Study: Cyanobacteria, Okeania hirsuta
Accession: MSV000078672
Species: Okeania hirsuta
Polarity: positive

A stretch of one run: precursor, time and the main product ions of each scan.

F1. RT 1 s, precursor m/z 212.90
m/e;Height
199.1621;75
181.0320;850
177.1897;999
165.0351;226
157.0947;58
156.1680;38
140.9817;254
121.0615;349
109.1452;45
104.9779;156
97.0209;53
95.0635;579
81.0962;149

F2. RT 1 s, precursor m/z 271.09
m/e;Height
262.9671;80
253.1165;261
247.8602;401
247.0110;54
239.0543;999
234.7720;110
232.9155;200
230.0701;127
227.1488;97
224.9028;233
211.2578;111
210.1875;122
172.1725;73
148.9031;108
131.0747;137
102.9712;159
97.1188;145
95.0717;53

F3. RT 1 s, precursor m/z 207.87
m/e;Height
184.8017;999
179.9052;205
166.9875;124
165.1960;78
164.1031;106
152.1194;319
151.0858;185
124.0554;147
122.8608;200
107.0651;105

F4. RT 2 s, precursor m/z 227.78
m/e;Height
216.8733;267
212.1716;107
209.8510;313
209.0542;377
197.0585;75
194.1421;117
192.9609;66
192.1919;362
191.1620;999
186.9138;368
183.8905;113
182.1462;195
172.1467;346
160.0245;154
151.0463;138
150.0569;67
149.0603;326
128.0396;66
122.8780;97
121.0074;173
116.0568;77
112.0105;75
110.9145;221
97.0527;323
94.9820;465
83.0003;121
81.0784;107
70.9298;114

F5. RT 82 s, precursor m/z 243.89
m/e;Height
232.8931;949
229.2653;994
228.0757;473
220.7673;999
208.9196;299
202.9119;199
201.0412;301
197.2273;154
186.9364;569
181.9597;137
167.8806;150
109.1472;172

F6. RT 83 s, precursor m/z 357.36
m/e;Height
341.9443;52
298.0854;123
293.1534;32
286.1506;107
268.1585;87
255.1584;78
254.1650;999
242.0464;41
239.1895;51
225.1156;82
224.0973;58
223.1261;51
198.1278;30
156.0300;38

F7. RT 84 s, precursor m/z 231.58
m/e;Height
213.0310;142
199.1245;83
189.1128;236
187.0527;52
173.0131;39
172.0063;999
153.9494;259
144.0095;45
131.1139;46
129.9775;966
128.1234;115
125.9390;660
86.0596;71
84.9976;109
83.9796;450

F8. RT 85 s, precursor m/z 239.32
m/e;Height
221.9735;51
220.8873;118
216.8541;120
215.8562;243
215.1789;56
210.9274;35
160.8825;39
83.9632;999

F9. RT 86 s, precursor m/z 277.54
m/e;Height
273.9987;146
272.8429;209
268.0657;220
266.8892;169
262.3115;190
259.9827;148
259.0942;586
254.8053;107
253.7133;740
246.0880;107
245.1045;87
241.2124;49
234.7733;49
233.7921;96
231.0081;999
222.1820;67
218.9134;215
218.1633;419
216.9557;228
215.8281;240
213.2356;91
203.0555;98
202.0781;117
201.0385;130
186.9937;124
185.0701;183
151.0598;90
145.9439;95

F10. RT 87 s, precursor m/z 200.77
m/e;Height
186.1334;50
183.2082;46
177.1589;66
159.8147;147
155.1452;91
154.0288;999
142.0666;39
82.9142;58

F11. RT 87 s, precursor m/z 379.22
m/e;Height
361.1997;629
347.1381;999
335.0474;177
317.0822;55
266.0221;123
248.0431;35
222.1245;96
217.1080;48

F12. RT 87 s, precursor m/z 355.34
m/e;Height
340.1079;165
337.1048;258
301.1650;120
296.0795;424
293.0808;154
291.1047;168
287.0843;978
284.2248;111
281.1470;135
275.0535;57
266.2222;693
261.0831;49
252.2575;56
248.1001;69
242.0694;999
237.1145;106
236.1329;560
234.1550;50
224.0341;71
215.9948;73
212.0533;111
210.0808;94
196.0345;116
192.0568;56
190.1410;87
184.1538;53
183.0253;89
155.1468;55

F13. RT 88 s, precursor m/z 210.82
m/e;Height
208.0415;42
204.7691;85
198.8580;999
196.9606;88
193.0581;320
192.1442;106
184.9097;107
183.9696;229
183.1012;87
180.2008;123
179.2319;57
178.0122;178
175.1677;174
156.9118;163
154.8293;129
152.0708;49
150.8391;99
149.9700;122
148.1385;37
135.1005;35
109.9767;45

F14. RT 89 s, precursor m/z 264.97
m/e;Height
259.8030;32
259.1360;60
250.8851;43
250.2054;45
246.9238;166
241.8598;999
241.1242;202
236.9930;31
233.0757;90
219.1929;95
206.7928;91
204.9648;112
192.8044;95
189.0224;73
132.9824;36
122.0199;39

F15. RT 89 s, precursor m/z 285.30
m/e;Height
279.7130;208
279.0897;77
276.8826;34
276.0771;43
274.9189;33
271.1391;183
270.1357;999
267.0908;632
261.7210;905
257.0006;60
253.0985;134
242.1408;48
241.1223;136
227.1811;39
226.0692;154
224.8729;40
197.0997;108

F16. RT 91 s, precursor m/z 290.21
m/e;Height
284.1180;33
275.7138;104
272.0234;208
258.1054;999
256.9260;130
254.9261;34
254.1178;49
246.1233;78
243.0315;50
242.0539;96
240.9815;172
240.0612;71
231.1382;55
224.0969;449
222.9425;49
212.9879;102
198.9956;45
198.0913;53
194.1210;36
181.0265;48
180.0207;60
174.0552;57
171.0710;38

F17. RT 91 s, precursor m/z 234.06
m/e;Height
231.1868;35
228.9173;41
218.9643;69
216.2409;131
211.9095;46
206.0266;61
202.1345;240
198.0524;34
188.0987;135
175.0014;58
173.9675;110
172.1817;77
139.9924;127
104.9994;56
97.9927;999
83.0267;116
80.9092;67

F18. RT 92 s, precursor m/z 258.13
m/e;Height
241.0298;51
240.0112;195
234.8003;999
233.8733;203
226.1626;47
223.9954;86
212.1677;31
210.0075;39
199.0340;66
171.1590;43
155.9260;92
154.8712;83

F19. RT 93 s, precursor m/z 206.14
m/e;Height
146.8574;999
94.0259;199
86.0514;174

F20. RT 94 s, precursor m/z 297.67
m/e;Height
291.2809;67
284.1752;60
283.2285;143
282.2181;136
280.1849;137
279.1572;220
274.8385;143
273.7808;84
269.9893;72
268.8308;145
268.1594;64
267.1072;42
266.1127;528
265.0936;999
262.8746;42
261.9800;42
250.0885;354
248.2435;49
238.0769;63
236.2362;42
235.2110;46
233.8954;56
221.9393;52
221.2567;40
219.9952;84
219.0407;66
210.0509;45
183.0775;41

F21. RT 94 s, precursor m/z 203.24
m/e;Height
198.9381;113
198.0672;56
191.7780;999
186.0194;30
184.8781;81
183.0466;58
179.9679;82
174.8351;238
171.0794;72
160.8446;58
157.0628;78
144.0309;125
128.9704;48

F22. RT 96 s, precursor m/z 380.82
m/e;Height
377.3348;90
363.1789;149
362.0816;685
353.3226;31
351.3708;37
349.0464;204
348.0819;999
347.0999;78
337.2134;34
336.2462;158
334.4019;43
318.0956;56
286.2296;30
267.0764;82
266.0410;64
232.8990;33
223.2459;62
218.1346;45

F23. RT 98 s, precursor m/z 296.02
m/e;Height
281.7969;46
278.0355;155
272.8155;155
271.7775;35
267.9775;51
264.0865;999
236.1607;36
218.0421;32

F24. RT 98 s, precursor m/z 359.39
m/e;Height
347.6826;41
344.0612;84
341.0989;76
340.3990;42
327.1544;344
315.2408;45
301.0979;63
300.1485;261
295.0971;93
288.2303;173
286.9976;59
270.1213;129
269.2819;68
263.1576;40
257.1701;94
256.0964;999
255.0817;447
254.1563;572
244.1934;59
241.1758;53
240.1115;40
227.2152;113
226.1315;118
225.1936;125
224.2257;81
214.2256;43
212.2440;46
198.1822;42

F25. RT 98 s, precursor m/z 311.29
m/e;Height
302.0164;32
295.3220;66
293.1475;999
292.2911;179
286.8091;35
280.0802;102
279.1009;285
274.9581;37
264.7718;75
252.7734;243
242.8089;34
212.8345;87
196.8966;38
159.1474;76
158.1274;92
127.0991;34

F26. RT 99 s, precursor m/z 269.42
m/e;Height
264.7393;100
262.9968;115
257.7676;138
255.9962;100
254.8727;77
254.0236;162
253.1625;92
252.1965;111
251.0618;704
248.7883;87
244.8023;118
242.0440;171
240.7960;435
238.1108;123
237.0326;999
227.8629;95
211.8805;76
210.8464;217
209.9104;511
208.7910;217
191.1579;113
189.0592;296
168.9352;77
164.9466;85
143.0468;76
137.0813;645
136.0602;407
96.8683;150

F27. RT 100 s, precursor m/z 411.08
m/e;Height
409.2533;72
405.7123;48
405.0395;58
396.9627;282
396.3361;72
392.9677;156
392.2230;44
387.4438;76
381.1963;363
380.3821;188
378.9422;59
377.9643;104
375.0080;242
373.1310;357
365.0283;935
351.0028;548
332.2458;104
304.8802;999
304.0625;108
292.8853;44
291.0232;194
286.7035;404
261.8232;112
257.1068;53
248.9973;143
244.9443;848
227.0537;121
189.1277;51

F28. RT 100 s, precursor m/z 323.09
m/e;Height
316.9327;36
305.0973;52
299.7894;433
299.1316;44
294.7096;999
294.0551;426
277.0545;416
264.3237;32
161.1195;56

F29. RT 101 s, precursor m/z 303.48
m/e;Height
297.7974;70
296.8671;43
289.9326;87
289.0340;124
288.0721;460
286.2980;147
285.1005;512
279.7158;131
273.7567;954
273.0044;392
272.0128;409
271.0430;618
268.2098;76
267.2796;93
258.9919;100
258.2217;159
256.9170;999
255.1617;81
254.2740;81
251.2495;50
245.2544;185
244.1546;365
240.9155;46
235.0457;50
225.0975;68
216.1555;104
212.1643;47
200.1425;268

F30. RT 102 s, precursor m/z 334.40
m/e;Height
320.0454;90
319.0491;410
318.3002;62
317.0340;92
316.0918;220
310.7757;308
310.1428;144
305.1307;124
304.1030;818
302.1674;154
301.0040;855
298.1305;75
288.3220;103
283.1183;68
276.1884;72
275.1895;785
273.9796;150
272.3025;89
266.1353;279
257.0920;170
256.1317;227
240.1343;67
232.1136;69
231.0942;999
230.0857;325
213.1617;91
188.0990;78
187.0481;149
